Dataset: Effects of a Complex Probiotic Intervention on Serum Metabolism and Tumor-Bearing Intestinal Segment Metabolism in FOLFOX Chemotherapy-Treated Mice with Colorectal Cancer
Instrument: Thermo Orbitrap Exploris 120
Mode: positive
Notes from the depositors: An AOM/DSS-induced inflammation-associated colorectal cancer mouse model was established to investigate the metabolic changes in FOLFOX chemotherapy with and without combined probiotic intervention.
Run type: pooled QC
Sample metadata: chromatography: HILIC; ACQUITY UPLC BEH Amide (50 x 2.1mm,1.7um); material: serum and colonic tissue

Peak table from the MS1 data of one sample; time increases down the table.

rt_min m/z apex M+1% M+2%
3.69 619.190 1.0e6 - -
3.69 340.100 5.9e5 - -
3.70 545.181 2.7e6 - -
3.70 708.234 2.7e6 - -
3.70 124.998 1.8e6 - -
3.70 240.100 1.5e6 - -
3.70 86.096 1.4e6 - -
3.70 98.983 1.1e6 - -
3.70 166.064 8.2e5 - -
3.70 86.098 8.0e5 - -
3.71 522.203 3.0e6 - -
3.71 579.683 2.9e6 - -
3.71 780.280 2.4e6 - -
3.71 658.738 2.3e6 - -
3.71 261.604 2.1e6 - -
3.71 98.986 1.8e6 - -
3.71 71.073 1.7e6 - -
3.71 408.642 1.0e6 - -
3.71 71.074 6.4e5 - -
3.73 404.130 3.0e6 - -
3.73 384.066 2.3e6 - -
3.73 386.120 1.8e6 - -
3.73 176.092 1.7e6 - -
3.73 225.100 1.2e6 - -
3.73 266.076 1.1e6 - -
3.73 432.222 9.6e5 - -
3.73 227.081 7.1e5 - -
3.73 403.134 6.8e5 - -
3.74 264.040 2.4e6 - -
3.74 473.165 2.1e6 - -
3.74 244.094 1.5e6 - -
3.74 189.123 1.2e6 - -
3.75 159.076 2.3e6 - -
3.75 240.087 1.9e6 - -
3.75 320.036 1.4e6 - -
3.75 225.207 1.3e6 - -
3.75 258.076 9.9e5 - -
3.75 302.145 6.8e5 - -
3.75 357.249 4.4e5 - -
3.75 377.108 3.7e5 - -
